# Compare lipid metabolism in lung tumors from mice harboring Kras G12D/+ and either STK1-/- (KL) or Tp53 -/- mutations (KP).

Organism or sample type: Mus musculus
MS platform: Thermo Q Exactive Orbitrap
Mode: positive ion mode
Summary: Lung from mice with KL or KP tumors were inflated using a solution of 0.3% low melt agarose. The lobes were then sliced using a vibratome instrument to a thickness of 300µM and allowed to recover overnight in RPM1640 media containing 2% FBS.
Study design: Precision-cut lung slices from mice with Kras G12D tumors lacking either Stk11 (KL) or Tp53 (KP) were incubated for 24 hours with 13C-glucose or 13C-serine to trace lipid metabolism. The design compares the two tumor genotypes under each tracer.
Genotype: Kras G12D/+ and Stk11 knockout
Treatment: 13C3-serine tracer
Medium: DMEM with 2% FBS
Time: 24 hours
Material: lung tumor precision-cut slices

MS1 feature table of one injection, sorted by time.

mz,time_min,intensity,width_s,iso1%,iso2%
1550.108,12.02,5.9e6,7,70,-
924.802,12.02,3.8e6,7,62,-
704.522,12.02,2.7e6,6,45,-
859.653,12.02,2.5e6,6,43,-
907.794,12.02,2.4e6,4,-,-
719.605,12.02,2.2e6,3,51,-
1532.065,12.02,2.2e6,5,88,49
1571.170,12.02,1.2e6,6,-,-
856.776,12.02,1.1e6,5,-,-
774.713,12.02,7.6e5,4,-,-
817.593,12.02,6.5e5,4,-,-
823.748,12.03,5.9e6,8,-,-
820.738,12.03,5.4e6,9,-,-
709.554,12.03,4.8e6,5,56,-
625.519,12.03,2.4e6,5,51,-
1512.099,12.03,2.2e6,4,97,-
867.817,12.03,2.2e6,6,-,-
928.834,12.03,2.1e6,8,72,51
788.520,12.03,2.0e6,4,71,-
897.772,12.03,2.0e6,9,62,94
931.843,12.03,1.9e6,8,-,-
788.597,12.03,1.8e6,6,-,-
836.543,12.03,1.6e6,6,-,-
994.785,12.03,1.5e6,4,66,-
970.785,12.03,1.5e6,8,-,-
868.642,12.03,1.4e6,4,-,-
813.546,12.03,1.3e6,9,71,57
731.542,12.03,1.1e6,8,-,-
849.765,12.03,8.4e5,3,-,-
839.556,12.03,8.4e5,6,-,-
974.819,12.03,8.3e5,4,-,-
886.786,12.03,8.0e5,4,-,-
858.601,12.04,6.6e6,6,61,-
522.597,12.04,3.0e6,7,-,-
920.770,12.04,2.2e6,5,72,-
1499.128,12.04,2.0e6,7,-,-
601.519,12.04,1.5e6,4,-,-
1462.122,12.04,1.5e6,4,-,-
825.755,12.04,1.3e6,8,-,-
1484.059,12.04,1.3e6,7,-,-
822.745,12.04,1.2e6,6,-,-
627.535,12.04,8.1e5,7,-,-
903.811,12.04,5.1e6,6,-,-
1476.135,12.04,4.9e6,7,86,-
901.805,12.04,4.0e6,7,-,-
1570.167,12.04,3.3e6,8,-,-
754.536,12.04,2.4e6,7,44,-
860.806,12.04,1.9e6,5,50,-
923.779,12.04,1.9e6,6,-,-
818.605,12.04,1.5e6,3,-,-
1459.094,12.04,1.5e6,6,-,-
973.795,12.04,1.4e6,5,-,-
1434.126,12.04,1.4e6,3,92,99
704.559,12.04,1.2e6,4,-,-
1457.080,12.04,1.1e6,5,-,-
778.539,12.04,1.0e6,4,78,-
843.584,12.04,9.7e5,8,-,-
832.776,12.04,9.3e5,4,-,-
577.519,12.04,9.2e5,7,-,-
1441.046,12.04,6.4e5,3,-,-
1006.880,12.04,6.4e5,3,-,-
773.588,12.05,6.4e6,3,27,-
1503.155,12.05,4.3e6,3,-,-
1548.143,12.05,3.4e6,2,89,-
774.543,12.05,3.4e6,4,34,-
906.791,12.05,2.6e6,6,-,-
1522.124,12.05,2.1e6,2,81,-
780.590,12.05,1.9e6,3,47,-
1598.152,12.05,1.8e6,2,106,-
1572.138,12.05,1.8e6,2,94,-
1451.125,12.06,7.5e6,4,-,-
1574.156,12.06,4.2e6,4,94,49
1508.140,12.06,3.0e6,3,70,-
1426.120,12.06,1.6e6,5,-,-
807.637,12.06,1.5e6,3,-,-
1536.137,12.06,1.3e6,3,-,-
605.550,12.06,1.1e6,8,-,-
1533.109,12.06,9.1e5,4,-,-
657.235,12.06,8.6e5,3,-,-
1480.131,12.07,7.1e6,4,96,38
1476.096,12.07,5.4e6,4,98,-
1440.101,12.07,3.7e6,3,68,-
1408.074,12.07,3.3e6,3,51,30
1450.083,12.07,1.7e6,5,61,-
1465.171,12.08,4.6e6,2,55,43
792.553,12.08,2.3e6,5,-,-
706.575,12.11,1.4e6,4,-,-
1112.841,12.11,1.2e6,5,-,-
739.581,12.12,1.7e6,7,-,-
610.183,12.13,1.7e6,5,-,-
1533.162,12.13,9.1e5,10,-,-
676.527,12.15,1.8e6,4,-,-
1514.097,12.15,1.7e6,3,-,-
778.535,12.15,1.1e6,3,-,-
1507.149,12.16,3.5e6,4,-,-
1496.049,12.16,2.4e6,4,103,-
1439.125,12.16,1.3e6,3,-,-
794.626,12.17,2.2e6,5,-,-
551.503,12.17,1.2e6,3,-,-
1442.106,12.17,1.1e6,10,-,-
1509.153,12.17,8.0e5,4,-,-
704.558,12.17,3.5e6,5,46,-
1426.085,12.17,1.8e6,4,130,-
754.538,12.18,3.0e6,5,56,-
717.563,12.18,1.5e6,4,-,-
1480.073,12.18,9.0e5,4,-,-
671.329,12.18,8.5e5,3,-,-
816.589,12.19,5.1e6,4,55,-
1478.151,12.20,7.6e6,5,74,38
1434.090,12.20,3.9e6,4,75,44
583.508,12.20,3.6e6,5,36,-
1550.152,12.20,3.0e6,8,81,-
1560.172,12.20,2.3e6,4,83,-
1534.159,12.20,1.7e6,3,69,-
1498.062,12.20,1.7e6,6,128,-
1532.104,12.20,1.2e6,10,-,-
706.574,12.21,7.0e6,6,56,18
757.622,12.21,6.6e6,4,36,-
1536.172,12.21,3.6e6,3,101,44
746.508,12.21,2.9e6,4,41,-
1424.049,12.21,2.8e6,3,82,-
571.579,12.21,2.2e6,6,48,-
1512.173,12.21,1.5e6,6,-,-
553.568,12.22,2.6e6,5,41,-
1506.089,12.22,1.5e6,6,91,-
730.538,12.22,1.3e6,7,-,-
1451.062,12.23,3.8e6,6,-,-
765.600,12.23,1.3e6,4,-,-
1466.155,12.24,1.1e6,4,-,-
1534.119,12.24,4.1e6,6,82,-
1578.183,12.25,3.0e6,6,-,-
1566.147,12.25,2.0e6,10,76,-
822.601,12.25,1.9e6,8,71,-
1426.058,12.25,1.1e6,7,-,-
1462.112,12.26,4.6e6,8,54,26
1442.058,12.27,2.2e6,6,-,-
585.524,12.27,1.9e6,7,-,-
1466.060,12.27,8.6e5,4,-,-
1452.103,12.28,3.1e6,5,85,-
1444.070,12.28,2.6e6,5,-,-
1579.187,12.29,3.7e6,7,-,-
729.552,12.29,3.1e6,6,-,-
705.591,12.29,1.3e6,3,-,-
798.541,12.29,1.2e6,6,-,-
609.524,12.29,1.2e6,10,-,-
561.524,12.29,7.7e5,4,-,-
577.519,12.30,3.2e6,6,52,-
1476.076,12.30,2.6e6,6,75,-
1443.062,12.30,1.7e6,7,-,-
773.528,12.30,1.1e6,8,-,-
522.524,12.30,6.8e5,4,-,-
521.456,12.31,4.4e6,5,41,-
1536.131,12.31,2.8e6,7,-,-
1500.080,12.31,2.5e6,6,87,-
556.493,12.31,2.4e6,6,-,-
820.738,12.31,2.2e6,8,54,-
780.553,12.31,1.9e6,5,-,-
1468.075,12.31,1.8e6,4,133,-
688.527,12.31,1.2e6,3,-,-
735.626,12.31,4.4e6,4,49,-
1445.076,12.31,1.8e6,7,-,-
1454.109,12.31,1.6e6,7,-,-
704.578,12.31,1.1e6,20,-,-
1602.186,12.31,1.0e6,5,-,-
704.525,12.31,1.0e6,5,-,-
1499.125,12.31,9.3e5,3,-,-
690.543,12.31,8.9e5,8,-,-
997.795,12.31,8.8e5,6,-,-
1482.147,12.32,3.4e6,8,73,49
717.526,12.32,2.1e6,6,-,-
823.748,12.32,2.0e6,10,-,-
730.574,12.32,1.8e6,7,-,-
580.493,12.32,1.5e6,5,-,-
840.575,12.32,1.3e6,6,-,-
995.790,12.32,1.3e6,8,-,-
765.524,12.32,1.1e6,11,-,-
1513.136,12.33,3.9e6,7,59,22
861.668,12.33,2.3e6,6,-,-
1470.086,12.33,1.6e6,4,-,-
697.592,12.33,9.9e5,11,-,-
545.457,12.33,8.3e5,3,-,-
610.527,12.33,7.4e5,4,-,-
732.590,12.34,4.6e6,6,52,-
1584.139,12.34,2.0e6,3,92,-
680.525,12.34,1.5e6,5,-,-
802.626,12.34,1.2e6,4,-,-
812.543,12.34,1.1e6,6,-,-
817.592,12.34,1.1e6,4,-,-
1628.200,12.35,2.7e6,4,82,50
1558.121,12.35,2.2e6,7,86,-
1582.170,12.35,1.8e6,9,128,-
838.611,12.35,1.6e6,3,-,-
994.786,12.35,1.6e6,12,-,-
557.497,12.35,1.3e6,6,-,-
1603.189,12.35,1.2e6,6,-,-
1563.206,12.35,1.2e6,4,116,-
1537.190,12.35,1.0e6,9,69,-
1577.171,12.35,8.4e5,5,-,-
630.509,12.36,7.6e6,4,44,11
1668.194,12.36,5.5e6,4,112,64
1552.126,12.36,4.9e6,4,110,-
856.582,12.36,3.3e6,5,58,-
1586.151,12.36,3.3e6,3,78,40
798.600,12.36,3.1e6,6,47,-
745.621,12.36,2.9e6,4,40,-
804.590,12.36,2.4e6,4,70,-
1542.088,12.36,1.8e6,4,93,-
824.753,12.36,1.3e6,9,-,-
595.472,12.36,6.3e5,2,-,-
1526.113,12.37,3.4e6,5,120,86
1626.146,12.37,3.3e6,3,146,72
1561.141,12.37,2.4e6,9,103,103
1580.199,12.37,2.2e6,12,94,-
1592.162,12.37,1.9e6,7,114,-
1519.093,12.37,1.6e6,8,-,-
720.591,12.37,1.5e6,2,-,-
1517.079,12.37,1.4e6,8,-,-
862.673,12.37,1.1e6,6,-,-
1311.851,12.37,1.0e6,8,80,-
704.559,12.37,7.5e5,3,-,-
762.543,12.38,6.2e6,6,47,-
1604.199,12.38,2.7e6,6,81,54
651.535,12.38,2.6e6,5,42,-
814.534,12.38,2.6e6,5,45,-
1584.096,12.38,2.1e6,4,144,-
907.794,12.38,2.1e6,8,-,-
800.559,12.38,2.0e6,5,37,-
1541.135,12.38,1.9e6,5,-,-
717.628,12.38,1.4e6,8,-,-
776.616,12.38,1.4e6,3,46,-
613.483,12.38,1.3e6,5,-,-
1539.153,12.38,1.3e6,7,-,-
863.790,12.38,1.0e6,6,-,-
651.501,12.38,9.3e5,5,-,-
974.818,12.38,9.1e5,5,-,-
721.558,12.38,8.5e5,5,-,-
778.564,12.38,2.1e6,5,-,-
611.540,12.38,8.8e5,4,-,-
1614.228,12.38,8.3e5,3,-,-
1537.140,12.39,2.3e6,11,-,-
1584.187,12.39,8.6e5,6,-,-
910.632,12.40,1.8e6,5,49,-
1493.080,12.40,1.5e6,3,-,-
783.609,12.40,7.9e5,3,-,-
832.582,12.41,6.0e6,7,57,-
1558.177,12.41,4.6e6,5,106,54
1552.170,12.41,4.0e6,5,98,-
1560.095,12.41,4.0e6,4,86,80
1518.089,12.41,2.8e6,7,-,-
751.594,12.41,2.0e6,12,-,-
1516.074,12.41,1.5e6,7,-,-
1476.137,12.41,1.1e6,12,-,-
1478.153,12.42,6.4e6,8,98,-
1534.178,12.42,3.9e6,5,72,29
780.590,12.42,3.1e6,6,55,-
1520.104,12.42,1.4e6,9,91,-
627.512,12.42,1.0e6,8,-,-
806.606,12.43,1.6e6,10,59,-
1494.088,12.43,1.6e6,7,90,-
1619.246,12.43,1.4e6,4,-,-
1442.094,12.43,7.6e5,6,124,-
627.534,12.44,7.2e6,7,35,-
606.509,12.44,4.8e6,5,35,-
1502.114,12.44,3.9e6,7,95,-
1337.867,12.44,2.8e6,13,-,-
739.546,12.45,4.1e6,6,-,-
1466.153,12.45,3.9e6,4,81,-
860.616,12.45,3.0e6,8,70,-
741.560,12.45,2.5e6,11,-,-
1527.220,12.45,1.5e6,5,-,-
1492.074,12.45,1.2e6,13,-,-
571.472,12.45,1.0e6,4,-,-
1450.121,12.45,6.9e5,9,-,-
1512.096,12.45,4.7e6,5,105,68
790.535,12.45,4.1e6,9,47,-
603.535,12.45,3.3e6,6,37,-
886.632,12.45,2.5e6,6,-,-
589.482,12.45,1.5e6,5,-,-
1532.151,12.45,1.5e6,4,-,-
1487.167,12.45,7.8e5,6,110,-
1513.183,12.45,7.0e5,10,-,-
692.522,12.45,6.3e5,12,-,-
1462.120,12.46,3.1e6,5,109,84
1595.246,12.46,1.4e6,6,-,-
1477.141,12.46,1.4e6,6,-,-
818.569,12.46,1.2e6,6,77,-
767.606,12.46,9.6e5,11,-,-
1488.133,12.47,6.5e6,8,76,-
740.557,12.47,5.6e6,10,-,-
812.660,12.47,2.5e6,9,-,-
1468.166,12.47,1.0e6,7,-,-
1451.124,12.47,1.0e6,4,-,-
1338.870,12.48,2.7e6,8,41,-
1531.144,12.48,1.9e6,6,-,-
1444.073,12.48,1.3e6,5,75,-
1444.110,12.49,9.2e5,9,-,-
1395.099,12.49,7.5e5,3,-,-
831.635,12.49,7.2e5,4,-,-
782.606,12.50,2.9e6,7,-,-
1555.193,12.50,2.7e6,7,-,-
728.559,12.50,2.6e6,6,-,-
844.584,12.50,2.3e6,5,47,-
887.635,12.50,1.6e6,7,-,-
639.498,12.50,9.3e5,7,-,-
565.482,12.50,8.3e5,5,-,-
1444.185,12.50,7.7e5,4,-,-
521.456,12.50,6.1e5,3,-,-
1480.166,12.51,6.0e6,13,86,-
537.535,12.51,4.0e6,5,29,-
1648.218,12.51,1.2e6,6,-,-
840.574,12.51,1.1e6,9,-,-
714.544,12.51,9.2e5,6,59,-
771.636,12.52,1.8e6,3,42,-
778.563,12.52,1.2e6,4,-,-
1498.203,12.52,1.2e6,6,-,-
1529.231,12.52,9.1e5,4,-,-
1493.172,12.52,8.2e5,4,-,-
742.572,12.52,6.6e6,7,52,-
1556.198,12.52,5.1e6,5,91,45
797.579,12.52,4.0e6,5,26,-
1554.188,12.52,2.8e6,6,-,-
1512.137,12.52,2.0e6,9,-,-
783.609,12.52,1.9e6,7,-,-
1563.116,12.52,1.0e6,5,-,-
653.550,12.52,1.0e6,4,-,-
1606.169,12.52,9.1e5,5,-,-
859.602,12.52,7.4e5,3,-,-
829.678,12.53,3.3e6,7,71,19
778.625,12.53,2.3e6,7,-,-
1494.186,12.53,1.3e6,6,102,-
678.544,12.54,5.0e6,6,47,-
816.551,12.54,1.7e6,4,51,-
1526.153,12.54,1.1e6,8,62,-
861.668,12.54,8.7e5,7,-,-
1458.168,12.54,6.1e5,3,-,-
904.815,12.55,5.3e6,23,-,-
796.622,12.55,4.4e6,3,-,-
970.719,12.55,2.6e6,5,59,30
1499.215,12.55,2.1e6,5,111,51
822.626,12.55,2.0e6,5,-,-
827.780,12.55,1.8e6,10,-,-
858.598,12.55,1.4e6,7,-,-
758.605,12.55,1.4e6,6,-,-
821.742,12.55,9.4e5,9,-,-
1502.153,12.55,7.6e5,4,-,-
813.770,12.56,6.3e6,14,-,-
684.203,12.56,6.1e6,5,-,-
685.203,12.56,4.5e6,4,52,27
1464.174,12.56,3.7e6,5,93,-
764.559,12.56,3.4e6,9,51,-
902.808,12.56,2.8e6,15,-,-
551.503,12.56,1.4e6,17,-,-
1462.160,12.56,1.1e6,6,90,-
1580.200,12.56,1.0e6,5,-,-
1446.125,12.56,9.6e5,8,-,-
778.575,12.57,3.6e6,5,-,-
790.558,12.57,2.5e6,20,-,-
1422.126,12.57,2.1e6,5,122,53
1404.080,12.57,2.1e6,5,-,-
561.524,12.57,1.9e6,6,-,-
1470.088,12.57,1.6e6,4,78,48
597.488,12.57,1.4e6,10,-,-
927.813,12.57,8.2e5,11,-,-
713.515,12.57,6.3e5,5,-,-
894.755,12.57,6.2e5,7,-,-
615.498,12.58,2.8e6,6,49,-
1436.105,12.58,1.9e6,4,92,40
1513.141,12.58,1.9e6,9,-,-
802.574,12.58,1.8e6,7,-,-
862.786,12.58,1.8e6,20,-,-
865.795,12.58,1.7e6,21,58,-
1514.191,12.58,1.6e6,6,87,46
1496.103,12.58,1.4e6,6,75,-
661.613,12.58,1.3e6,4,-,-
1420.112,12.58,1.3e6,4,77,-
875.710,12.58,1.0e6,8,-,-
862.806,12.58,8.0e5,4,-,-
814.773,12.58,3.7e6,13,32,-
1472.141,12.58,2.1e6,4,94,41
1582.210,12.58,1.2e6,6,-,-
1447.131,12.58,8.5e5,3,130,108
531.462,12.58,6.4e5,7,-,-
901.805,12.59,6.6e6,30,-,-
1454.096,12.59,4.3e6,4,96,52
575.540,12.59,2.4e6,5,41,-
905.818,12.59,2.1e6,17,-,-
956.807,12.59,1.6e6,12,80,-
1405.084,12.59,1.3e6,5,70,-
570.509,12.59,9.9e5,9,-,-
716.595,12.59,8.5e5,10,-,-
1484.105,12.59,7.0e5,6,-,-
933.867,12.59,6.5e5,5,-,-
687.628,12.59,6.1e5,4,-,-
755.567,12.60,4.5e6,3,-,-
1504.111,12.60,3.2e6,4,90,-
1533.200,12.60,2.1e6,13,-,-
824.770,12.60,1.3e6,7,51,-
828.783,12.60,1.1e6,19,-,-
863.789,12.60,1.1e6,16,-,-
1490.189,12.60,1.0e6,5,85,-
